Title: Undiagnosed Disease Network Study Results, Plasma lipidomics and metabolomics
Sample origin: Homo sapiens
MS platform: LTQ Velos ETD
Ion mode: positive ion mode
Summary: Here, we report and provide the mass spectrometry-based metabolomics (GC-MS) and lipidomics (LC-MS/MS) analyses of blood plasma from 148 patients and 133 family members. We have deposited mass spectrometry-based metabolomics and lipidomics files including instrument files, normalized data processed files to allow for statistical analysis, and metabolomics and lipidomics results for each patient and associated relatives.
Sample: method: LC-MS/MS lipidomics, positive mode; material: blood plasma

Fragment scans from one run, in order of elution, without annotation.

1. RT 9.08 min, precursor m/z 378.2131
```text
99.0768|52%
101.1395|22%
109.0652|15%
111.1250|14%
113.0473|25%
115.0492|49%
123.1545|28%
141.0894|21%
157.1248|34%
159.0377|12%
195.0682|13%
248.1441|31%
318.2410|36%
320.2738|11%
332.2652|15%
343.2223|36%
360.2635|100%
361.2085|83%
```

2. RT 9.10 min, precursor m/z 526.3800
```text
184.2218|36%
185.1310|10%
186.1461|2%
507.4781|100%
508.2445|35%
```

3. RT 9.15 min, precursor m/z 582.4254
```text
283.2814|26%
283.9859|2%
524.4236|41%
526.3445|2%
546.4468|1%
547.4379|1%
564.5963|8%
565.4749|100%
```

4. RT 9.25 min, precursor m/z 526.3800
```text
184.0782|29%
185.0741|10%
186.1140|5%
506.4126|4%
507.4388|55%
508.4065|100%
509.4042|4%
```

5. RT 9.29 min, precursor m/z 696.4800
```text
309.3457|3%
637.4563|6%
638.4141|20%
661.4726|1%
664.5350|100%
678.4856|2%
679.5057|17%
```

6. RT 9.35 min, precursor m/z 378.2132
```text
95.1332|10%
97.1026|31%
99.0812|53%
111.1154|18%
113.1373|17%
115.1348|36%
123.0940|11%
157.0943|40%
248.0689|31%
266.2722|13%
311.2522|10%
318.3171|28%
334.4016|10%
342.3201|10%
343.2231|21%
359.4257|25%
360.3737|100%
361.2267|76%
```

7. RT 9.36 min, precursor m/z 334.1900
```text
97.1166|23%
99.1216|27%
101.0994|27%
111.0976|11%
113.0892|18%
115.0469|17%
149.0829|13%
157.1009|26%
169.0457|20%
171.0731|22%
187.1362|11%
204.1865|16%
215.1876|22%
257.1343|11%
274.1613|16%
299.1776|21%
316.2685|54%
317.1346|100%
```

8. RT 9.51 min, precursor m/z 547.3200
```text
306.1205|8%
405.3953|6%
417.2077|14%
433.2289|6%
459.2246|11%
473.3847|7%
485.3733|7%
487.3121|31%
488.2955|14%
489.2210|9%
501.4193|7%
503.3398|11%
511.4784|8%
512.3777|11%
528.6396|38%
529.4801|100%
530.3500|31%
538.7010|6%
```

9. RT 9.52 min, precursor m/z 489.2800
```text
317.2108|8%
359.1803|9%
377.3014|7%
389.4127|8%
401.2990|14%
413.3498|9%
427.3399|7%
428.4136|6%
429.2110|19%
430.9774|15%
439.3903|8%
443.4376|8%
445.3407|20%
453.5015|19%
457.4149|10%
471.3671|100%
472.2805|50%
480.8690|41%
```

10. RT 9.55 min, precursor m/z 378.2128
```text
97.0400|33%
99.1292|39%
101.1109|20%
109.0933|12%
113.0441|31%
115.1002|22%
123.1061|19%
141.1462|20%
157.0274|29%
248.1825|18%
318.0779|27%
320.3173|12%
336.2901|14%
342.2513|12%
343.2366|27%
359.2918|24%
360.3013|100%
361.2952|72%
```

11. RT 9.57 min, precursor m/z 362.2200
```text
97.1362|10%
99.0329|16%
101.1317|8%
111.1258|7%
113.0711|14%
115.0588|11%
123.0930|9%
133.1430|5%
141.1285|5%
157.0049|14%
181.1183|5%
299.2135|6%
301.9937|9%
316.9936|9%
327.2580|15%
343.2561|10%
344.3365|47%
345.1632|100%
```

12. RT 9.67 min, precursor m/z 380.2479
```text
98.9753|8%
320.2270|50%
321.2105|1%
338.2376|22%
380.2483|100%
```

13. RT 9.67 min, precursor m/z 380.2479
```text
98.9382|1%
264.2227|1%
268.2373|2%
291.2146|1%
292.2502|4%
317.2392|1%
320.2163|100%
321.2032|19%
322.2380|2%
334.2371|1%
335.1634|1%
338.1996|11%
339.2538|7%
344.3470|3%
345.2257|2%
361.3602|5%
362.2763|18%
363.2790|7%
```

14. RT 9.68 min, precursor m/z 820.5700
```text
184.0606|100%
478.3640|2%
496.3651|4%
564.3584|3%
582.3427|1%
650.4943|99%
688.5015|2%
711.6520|1%
716.5347|2%
720.5385|98%
770.6104|36%
788.6080|16%
802.6349|19%
803.6718|1%
```

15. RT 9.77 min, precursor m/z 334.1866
```text
101.0320|25%
109.1416|14%
115.1347|18%
123.1108|7%
141.1178|10%
149.0930|13%
157.1331|15%
169.1711|30%
171.1196|17%
189.2040|11%
215.1148|33%
227.1617|8%
239.2197|7%
274.0882|15%
299.1201|25%
315.3459|7%
316.2677|39%
317.2498|100%
```

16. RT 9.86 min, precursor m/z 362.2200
```text
97.0774|11%
99.0911|14%
101.0297|7%
111.1417|8%
113.1151|13%
115.0737|7%
123.0704|6%
132.1388|7%
157.0399|10%
181.1055|4%
232.1678|4%
260.1528|5%
285.2336|5%
302.1430|5%
326.3982|5%
327.2047|11%
344.2638|27%
345.1601|100%
```

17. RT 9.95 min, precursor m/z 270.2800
```text
128.1025|5%
153.1641|4%
172.1428|6%
182.1032|4%
195.1808|6%
200.2068|5%
208.1899|5%
210.2021|7%
211.2541|5%
224.2033|15%
225.1755|5%
228.2188|18%
229.1972|4%
234.1941|12%
235.2408|11%
242.2488|7%
252.2876|100%
253.2275|30%
```

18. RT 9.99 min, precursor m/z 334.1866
```text
97.1057|17%
99.1344|13%
101.1175|23%
109.1283|18%
111.0963|10%
113.0419|16%
114.9589|16%
123.0791|11%
149.0625|8%
157.0707|15%
167.1707|15%
169.0443|19%
171.1644|25%
215.1206|17%
274.0326|8%
299.0461|14%
316.2166|46%
317.2317|100%
```

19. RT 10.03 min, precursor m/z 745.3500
```text
107.0522|6%
123.0429|9%
133.0862|20%
134.0958|5%
181.0846|6%
184.0738|65%
195.0999|8%
236.2992|5%
255.1229|6%
315.7623|5%
324.2570|5%
408.1045|5%
410.6664|5%
411.7444|6%
532.6441|5%
562.4213|9%
631.2357|59%
687.2995|100%
```

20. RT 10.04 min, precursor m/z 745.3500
```text
184.0516|5%
313.3143|2%
353.3074|2%
401.2043|1%
503.4166|2%
541.5442|2%
557.5018|2%
615.4077|6%
671.5674|2%
684.8820|4%
685.5905|9%
687.3701|100%
701.5547|2%
709.5939|1%
713.6265|2%
726.7255|5%
727.6534|38%
728.6367|13%
```

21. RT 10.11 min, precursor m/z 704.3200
```text
184.0609|13%
198.0840|10%
221.0321|4%
341.3732|4%
355.6869|5%
377.9077|7%
421.7558|4%
569.2618|13%
644.4573|4%
645.5646|4%
651.5662|7%
669.4989|6%
685.5508|8%
686.6538|34%
687.3591|100%
688.0477|4%
695.2570|97%
696.0689|18%
```

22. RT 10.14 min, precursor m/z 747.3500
```text
113.8405|5%
133.0860|27%
139.0379|6%
177.1108|8%
184.0738|100%
185.0763|7%
198.0897|13%
273.7996|5%
296.8200|6%
363.7319|5%
466.7663|5%
485.2541|5%
527.5231|5%
534.7766|5%
544.3221|6%
601.2074|5%
684.0074|7%
689.2913|9%
```

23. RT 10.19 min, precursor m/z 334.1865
```text
109.0950|9%
111.1098|7%
113.0928|10%
115.0599|11%
130.9885|8%
141.1669|9%
148.9880|13%
155.1346|7%
157.1092|13%
167.1764|13%
169.0816|17%
171.0697|24%
215.1637|21%
274.2184|8%
298.2268|8%
299.2224|10%
316.1554|39%
317.1363|100%
```

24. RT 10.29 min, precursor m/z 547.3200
```text
345.3224|5%
357.3056|5%
417.2169|19%
433.3486|4%
459.3332|9%
470.3785|4%
473.3576|5%
487.3358|16%
489.3076|9%
497.4350|5%
501.4114|8%
503.3864|8%
511.4723|15%
512.4117|11%
515.4729|5%
528.5097|45%
529.4547|100%
530.3315|46%
```

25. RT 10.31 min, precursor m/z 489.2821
```text
317.2695|7%
359.2826|12%
377.1491|9%
401.2633|12%
415.3723|5%
429.2938|14%
431.2153|11%
433.3754|4%
443.3543|8%
445.2570|28%
446.1831|15%
453.4928|6%
454.2835|9%
457.2288|5%
470.3722|19%
471.3111|100%
472.3365|43%
480.8868|39%
```

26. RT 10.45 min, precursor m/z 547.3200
```text
257.0844|5%
267.1809|6%
311.2760|6%
417.3570|14%
427.2422|6%
459.2486|9%
471.2313|5%
485.3676|4%
487.3177|21%
488.4879|6%
489.3264|9%
501.4774|5%
503.3813|5%
511.5608|9%
512.3717|9%
528.4966|42%
529.4358|100%
530.2949|41%
```

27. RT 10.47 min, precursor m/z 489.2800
```text
123.1462|6%
255.1426|6%
317.1655|9%
335.1528|6%
377.2354|8%
401.1439|15%
429.3350|17%
431.2911|16%
438.3930|6%
443.3766|6%
445.3191|6%
453.3480|8%
454.2684|11%
457.4426|7%
470.5556|19%
471.3947|100%
472.3946|35%
480.8007|41%
```

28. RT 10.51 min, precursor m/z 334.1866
```text
97.0774|26%
99.1245|15%
101.1143|24%
109.0510|14%
113.1314|19%
115.1204|23%
148.9644|21%
157.0207|18%
167.0408|14%
169.1533|24%
171.1450|28%
187.1608|13%
204.1627|15%
215.2234|21%
257.1678|14%
299.1597|31%
316.1532|39%
317.2130|100%
```

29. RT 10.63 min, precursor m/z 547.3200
```text
293.1927|4%
321.3045|5%
416.4762|5%
417.3161|12%
433.3736|5%
435.2392|4%
447.3455|7%
459.4518|9%
473.2425|5%
487.2655|14%
489.2778|7%
503.4390|5%
510.8447|7%
511.5089|11%
512.3855|9%
528.4438|34%
529.4199|100%
530.3229|34%
```

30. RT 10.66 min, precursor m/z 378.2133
```text
95.1135|15%
99.0167|42%
101.0931|35%
109.0959|14%
111.1451|16%
113.1150|30%
115.0714|44%
123.1421|17%
141.0914|18%
157.0852|45%
231.1627|11%
248.1588|32%
315.2253|13%
318.1299|26%
343.2123|27%
359.2801|25%
360.3080|77%
361.2188|100%
```

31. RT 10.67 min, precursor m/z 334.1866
```text
97.0869|20%
99.0993|16%
101.0931|23%
111.1201|7%
113.0361|11%
123.0527|8%
125.1539|8%
149.0833|10%
157.1206|11%
167.1808|7%
169.0697|16%
171.1075|14%
187.1925|8%
215.1163|12%
298.2847|10%
299.1462|24%
316.1908|49%
317.1789|100%
```

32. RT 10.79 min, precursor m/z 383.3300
```text
123.0817|9%
137.0658|9%
163.0916|7%
165.0652|8%
209.0131|7%
225.0027|7%
237.2221|7%
239.2359|7%
251.2321|7%
253.1443|23%
269.1463|7%
295.1408|20%
323.2263|20%
325.2633|8%
337.2474|12%
347.2226|12%
365.2934|82%
383.3343|100%
```

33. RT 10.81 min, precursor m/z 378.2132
```text
95.0951|17%
97.0948|28%
99.0567|53%
111.1449|20%
113.0994|29%
123.1271|23%
125.0279|13%
141.0957|22%
142.1551|9%
157.0484|43%
195.1777|15%
248.2074|35%
280.3455|10%
289.3021|15%
317.9378|31%
343.2931|24%
360.3073|77%
361.1701|100%
```

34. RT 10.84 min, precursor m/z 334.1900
```text
99.0856|21%
101.0744|34%
109.1105|14%
113.1427|27%
115.0619|27%
123.0638|23%
131.0379|10%
141.1379|16%
149.0640|21%
157.1206|22%
167.0465|17%
215.2546|16%
222.2213|10%
274.2377|10%
292.0951|14%
299.2708|32%
316.3357|60%
317.2265|100%
```

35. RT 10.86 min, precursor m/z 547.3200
```text
278.0686|33%
279.1206|6%
343.2094|5%
403.2751|5%
417.3519|10%
428.3935|7%
433.3536|5%
459.3036|8%
487.2772|18%
489.3392|9%
503.3532|6%
511.4070|12%
512.3066|9%
515.5474|6%
528.6425|54%
529.5295|100%
530.3918|33%
538.6509|6%
```

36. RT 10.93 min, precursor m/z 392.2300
```text
97.0643|14%
99.0440|21%
104.9503|6%
113.0597|9%
128.9720|6%
131.0697|10%
149.0236|100%
150.0270|54%
167.0350|8%
168.0379|6%
191.0054|5%
215.8087|5%
285.0354|7%
342.2231|5%
374.2420|6%
```

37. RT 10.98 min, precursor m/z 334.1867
```text
97.0521|25%
99.0934|11%
101.0791|28%
109.0699|10%
110.9953|10%
113.0105|20%
115.0651|24%
123.1451|8%
131.1232|9%
148.9230|16%
157.0771|11%
167.0839|13%
169.0357|27%
171.0784|18%
215.1248|19%
299.2495|20%
316.1208|69%
317.2077|100%
```

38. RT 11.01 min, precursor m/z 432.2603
```text
275.2104|6%
289.1958|5%
303.2604|6%
311.3481|9%
312.2831|18%
319.2097|7%
321.1061|10%
345.4128|5%
373.1981|13%
375.3203|8%
387.2002|7%
389.2740|5%
397.3026|13%
398.2186|9%
414.3076|11%
415.3197|100%
416.2840|72%
424.7129|10%
```

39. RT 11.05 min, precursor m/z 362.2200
```text
97.1312|10%
99.0423|19%
101.0234|13%
111.1297|7%
113.1260|12%
115.1022|11%
123.1293|10%
157.1167|14%
181.1898|5%
231.7442|5%
295.1388|5%
299.1955|6%
302.0956|11%
317.2106|6%
320.3437|5%
326.0063|5%
327.1877|10%
345.2469|100%
```

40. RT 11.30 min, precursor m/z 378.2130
```text
97.1158|29%
99.0700|66%
101.0743|29%
111.1132|19%
113.1469|35%
115.0854|45%
123.0698|25%
141.1649|16%
157.0892|47%
159.1115|16%
248.2225|21%
290.1868|18%
318.1651|41%
336.2335|19%
343.3101|31%
359.3501|38%
360.2725|100%
361.1878|89%
```

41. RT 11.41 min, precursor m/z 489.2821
```text
255.0545|7%
283.1117|7%
317.0662|65%
335.1439|24%
359.0594|15%
377.0818|95%
401.2178|10%
429.2572|21%
431.3038|10%
439.3634|20%
445.2483|9%
453.4614|13%
454.1651|10%
457.3637|16%
470.4937|22%
471.3592|100%
472.2717|35%
480.8124|20%
```

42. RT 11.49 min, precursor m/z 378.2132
```text
95.0666|17%
97.0716|35%
99.0461|57%
101.0415|22%
111.0646|31%
113.0703|26%
115.0878|25%
123.1028|27%
141.1538|18%
155.2030|14%
157.0947|48%
248.1629|20%
290.2853|13%
318.2832|23%
343.2001|45%
359.3299|24%
360.2806|100%
361.2120|96%
```

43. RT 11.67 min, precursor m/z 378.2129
```text
95.1056|12%
99.0104|56%
113.1208|43%
115.0475|42%
123.1607|35%
141.1277|34%
157.0319|52%
195.2203|16%
248.1660|33%
301.0513|15%
315.2921|14%
318.0928|38%
336.3042|18%
342.2881|14%
343.1808|27%
359.3070|24%
360.3564|94%
361.2213|100%
```

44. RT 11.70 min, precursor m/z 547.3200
```text
341.2605|5%
361.3519|5%
417.3148|13%
435.0655|6%
447.4530|6%
459.3098|8%
485.2711|5%
487.2106|22%
488.6868|5%
489.3560|11%
501.4381|5%
503.4169|9%
511.3853|11%
512.4233|7%
515.5095|6%
528.5742|39%
529.5143|100%
530.4433|31%
```

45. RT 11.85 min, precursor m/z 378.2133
```text
95.1060|12%
99.0358|39%
109.1420|11%
111.1307|19%
113.0706|17%
115.1195|32%
123.0620|21%
141.1498|27%
157.1032|40%
171.1591|11%
248.2134|26%
290.1095|11%
318.1990|26%
342.0582|14%
343.1561|31%
359.3550|29%
360.3458|100%
361.2511|76%
```

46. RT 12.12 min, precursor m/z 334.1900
```text
97.1123|18%
101.1269|26%
109.0905|13%
110.9784|12%
113.0586|23%
115.1372|26%
139.1710|12%
141.1202|9%
149.1569|18%
155.1123|13%
157.1401|17%
167.0487|15%
169.1266|30%
215.0952|16%
274.0859|11%
299.2306|19%
316.2246|78%
317.1984|100%
```

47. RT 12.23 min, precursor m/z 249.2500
```text
113.1409|1%
118.1105|29%
121.1298|1%
123.1026|2%
127.1347|1%
132.1449|100%
135.1812|1%
161.2056|2%
173.1439|1%
175.2063|2%
189.1824|3%
191.1166|2%
203.1978|6%
205.1398|1%
207.1271|3%
213.1803|2%
221.1479|3%
231.1572|25%
```

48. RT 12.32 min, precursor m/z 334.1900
```text
97.1164|29%
99.1138|16%
101.0954|32%
109.1007|12%
113.1041|24%
123.1014|17%
131.0800|10%
149.1825|12%
157.1732|23%
167.1108|10%
169.1480|18%
171.1344|21%
215.2446|17%
271.1642|10%
274.2578|15%
299.2246|14%
316.1467|56%
317.2004|100%
```

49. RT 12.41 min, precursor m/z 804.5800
```text
184.0287|14%
413.3931|1%
414.3558|1%
650.4607|15%
704.5039|100%
754.6102|3%
772.6146|23%
786.0067|2%
786.6231|38%
787.5640|3%
804.5912|1%
```

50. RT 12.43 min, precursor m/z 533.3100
```text
277.2105|6%
345.3782|6%
403.3539|17%
409.3680|22%
417.3636|10%
419.3650|8%
445.3574|12%
473.4132|16%
475.2104|11%
487.4996|6%
489.0582|8%
497.4856|16%
498.4169|7%
501.4653|11%
514.6689|16%
515.4769|100%
516.4094|30%
524.9278|37%
```

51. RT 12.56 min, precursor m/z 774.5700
```text
184.0224|100%
185.0186|19%
186.0236|5%
310.2952|5%
497.4236|2%
516.3094|2%
590.6669|3%
591.5027|2%
644.3638|3%
661.5346|2%
714.4181|3%
715.3799|3%
716.5592|2%
721.5422|2%
739.5656|2%
755.8676|7%
756.5814|71%
757.5387|24%
```

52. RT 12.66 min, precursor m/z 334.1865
```text
96.9409|24%
99.1152|12%
109.1082|14%
111.1480|10%
113.1006|19%
115.0535|26%
125.1064|11%
149.1369|16%
157.0823|19%
167.1962|18%
169.2119|22%
171.0960|19%
215.1347|28%
274.2377|11%
299.1293|21%
306.1314|9%
316.2456|49%
317.2189|100%
```

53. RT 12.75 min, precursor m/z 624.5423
```text
133.0222|5%
177.0594|7%
221.1211|6%
229.1574|3%
239.1613|3%
273.2050|11%
283.2429|4%
309.3208|2%
327.1705|62%
423.4178|3%
467.3286|100%
494.2838|2%
564.3335|2%
566.4183|5%
589.4081|3%
606.5276|7%
607.5648|26%
615.7109|2%
```

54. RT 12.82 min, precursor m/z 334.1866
```text
99.0201|15%
109.1303|11%
111.1287|9%
113.0361|19%
115.0633|15%
131.1174|6%
141.1007|11%
149.1041|15%
157.0684|17%
167.0196|13%
169.0677|26%
171.1349|17%
215.1807|17%
243.1047|6%
288.2567|9%
299.1933|19%
316.2650|45%
317.1877|100%
```

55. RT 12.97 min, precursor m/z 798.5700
```text
184.0872|30%
538.3796|1%
540.0906|1%
614.6795|5%
615.6422|4%
640.5127|1%
667.4854|2%
668.5542|1%
710.6591|1%
737.6410|6%
738.5757|73%
739.5976|47%
740.6310|4%
762.4204|2%
763.4686|3%
780.6432|100%
781.6804|4%
789.7846|1%
```

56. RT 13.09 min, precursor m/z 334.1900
```text
99.0707|17%
100.9512|23%
109.0831|20%
111.0029|12%
113.0651|20%
123.0957|16%
141.1170|10%
149.0590|11%
157.0716|22%
167.1223|17%
169.1433|21%
171.0784|33%
204.2174|12%
215.1550|27%
274.2531|11%
299.1478|17%
316.1547|48%
317.1223|100%
```

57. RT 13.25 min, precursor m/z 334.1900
```text
97.1080|24%
99.1212|19%
101.0686|23%
109.1508|11%
113.1191|13%
115.0968|22%
149.1062|15%
157.0359|17%
167.1847|15%
169.2072|29%
171.0665|29%
215.1777|24%
271.2471|12%
274.2700|12%
278.1240|13%
299.1696|27%
316.2430|58%
317.1686|100%
```

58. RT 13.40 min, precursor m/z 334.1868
```text
99.0855|16%
109.1333|16%
113.0871|17%
115.0969|15%
149.0745|21%
157.1432|16%
167.1680|12%
169.1507|39%
171.1286|26%
215.2242|18%
270.9997|9%
274.2000|19%
288.2329|11%
298.3211|9%
299.2950|19%
306.2513|11%
316.3230|36%
317.1588|100%
```

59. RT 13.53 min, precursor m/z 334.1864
```text
99.0450|25%
101.0869|31%
113.0977|26%
115.1524|23%
125.0994|9%
149.1837|21%
157.1514|17%
166.9220|20%
169.1973|23%
171.1507|23%
203.1697|9%
215.1718|12%
267.2951|9%
274.2108|11%
288.2853|10%
299.2813|26%
316.2141|60%
317.1967|100%
```

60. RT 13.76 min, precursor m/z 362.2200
```text
97.0948|11%
99.1217|16%
101.0724|10%
111.1041|7%
113.0584|12%
123.1486|9%
132.1432|13%
133.1629|5%
157.1065|14%
181.1762|6%
230.2599|5%
232.1642|5%
243.1258|9%
260.1332|5%
302.3032|13%
327.2634|18%
344.3018|28%
345.2480|100%
```

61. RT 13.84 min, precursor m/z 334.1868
```text
97.0813|27%
101.1099|26%
111.1373|18%
113.1356|16%
115.1094|28%
123.1563|12%
141.1527|12%
149.1649|17%
157.1395|26%
167.1512|21%
169.0208|25%
171.1352|20%
204.2493|16%
215.2242|26%
274.1154|20%
299.3110|19%
316.2717|51%
317.1516|100%
```

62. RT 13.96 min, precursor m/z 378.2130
```text
99.0435|55%
101.0609|33%
109.1266|13%
111.0635|27%
113.1059|20%
115.1223|47%
123.1580|34%
137.1104|12%
141.1472|35%
157.0475|56%
181.1597|14%
248.2181|34%
318.1075|34%
342.0739|15%
343.2176|30%
359.2644|24%
360.2484|99%
361.2623|100%
```

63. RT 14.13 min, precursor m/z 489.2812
```text
123.1057|6%
259.2219|6%
317.1722|32%
327.2408|69%
328.2320|100%
335.1154|8%
359.1568|11%
377.0125|44%
389.2929|9%
401.3074|12%
429.2950|13%
431.2237|12%
453.2504|12%
454.2749|9%
470.3708|16%
471.3056|84%
472.2213|43%
480.7551|58%
```

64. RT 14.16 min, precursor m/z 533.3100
```text
255.1516|10%
271.0575|11%
401.3339|10%
403.3106|21%
445.3641|18%
459.3822|10%
473.2263|25%
474.4633|8%
475.2905|22%
487.4310|15%
497.5182|20%
498.2487|18%
501.4681|24%
514.7052|26%
515.3872|100%
516.3491|47%
522.1864|9%
524.7335|43%
```

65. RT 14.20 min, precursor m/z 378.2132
```text
84.9517|12%
97.0670|31%
99.0902|36%
101.0293|15%
111.0984|20%
113.1004|21%
114.9980|22%
123.0895|26%
139.1693|12%
141.1404|14%
157.1162|45%
195.1311|17%
248.2493|14%
318.1947|31%
342.1783|13%
343.1965|20%
360.0846|100%
361.1813|79%
```

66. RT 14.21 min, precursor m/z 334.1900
```text
97.1069|34%
99.1181|22%
113.1119|22%
115.1439|17%
125.0574|8%
157.1551|17%
167.2079|8%
169.1290|27%
181.1492|7%
215.1407|10%
257.2233|8%
267.1851|8%
274.9246|10%
289.2419|7%
298.3377|8%
299.2504|19%
316.2808|70%
317.2551|100%
```

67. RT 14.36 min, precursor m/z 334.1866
```text
97.1274|26%
101.0632|32%
109.0566|22%
111.1186|10%
112.9905|20%
115.1152|12%
141.1568|12%
149.1721|15%
157.1313|12%
167.0589|12%
169.1526|27%
171.1410|31%
199.2499|8%
215.1311|19%
274.2574|17%
299.2437|20%
316.2794|58%
317.1702|100%
```

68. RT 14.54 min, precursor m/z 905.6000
```text
133.0865|1%
184.0733|4%
203.0540|1%
265.0100|1%
283.0195|100%
313.2733|1%
415.2240|2%
595.2790|1%
623.5049|23%
645.4865|32%
663.4992|5%
```

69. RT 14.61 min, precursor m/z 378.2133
```text
85.1028|11%
99.1011|53%
101.1054|27%
111.0862|25%
113.1067|26%
115.0855|58%
123.0619|27%
141.0899|29%
151.1787|12%
157.0821|57%
195.1366|16%
248.1957|30%
318.1682|35%
319.1703|12%
342.2977|21%
343.1881|33%
360.2605|100%
361.1916|89%
```

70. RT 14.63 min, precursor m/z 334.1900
```text
99.0222|20%
101.1276|23%
113.1225|18%
115.1352|14%
131.1316|11%
143.1244|10%
155.1031|7%
157.1401|11%
167.0981|10%
169.0971|24%
204.2323|11%
274.2744|7%
288.2755|7%
292.1480|7%
298.2503|10%
299.1364|27%
316.2702|49%
317.1766|100%
```

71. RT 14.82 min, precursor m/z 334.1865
```text
101.0917|29%
109.1476|11%
113.0949|22%
115.0479|22%
124.9384|10%
137.1031|11%
149.0116|13%
153.0729|13%
157.1986|12%
167.0745|19%
169.1838|20%
171.2010|25%
215.2184|17%
257.1806|11%
274.1815|15%
299.2251|20%
316.2447|65%
317.2293|100%
```

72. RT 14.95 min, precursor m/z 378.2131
```text
97.0535|51%
99.0323|55%
101.0803|19%
111.0696|10%
113.0104|16%
115.0435|36%
123.0086|14%
138.9995|9%
141.0176|28%
157.0298|44%
195.1601|16%
248.1768|20%
301.2655|9%
318.2978|22%
343.2226|21%
359.3972|25%
360.2892|68%
361.1705|100%
```

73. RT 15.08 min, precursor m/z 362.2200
```text
97.1155|16%
99.1313|19%
109.1340|6%
111.0665|10%
113.1499|14%
123.0596|11%
157.1714|13%
181.1423|6%
243.2176|7%
260.2009|5%
285.3035|7%
287.2435|6%
302.0898|16%
317.0543|6%
327.2730|13%
343.3769|7%
344.3745|38%
345.2649|100%
```

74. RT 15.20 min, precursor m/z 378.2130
```text
99.0174|40%
101.1405|14%
111.1461|18%
113.1289|14%
115.0450|28%
123.1350|24%
137.1013|13%
141.1361|12%
151.1868|9%
157.0959|35%
195.1737|11%
248.2377|14%
289.1304|11%
318.2121|26%
332.3694|11%
343.2069|19%
360.0848|77%
361.2470|100%
```
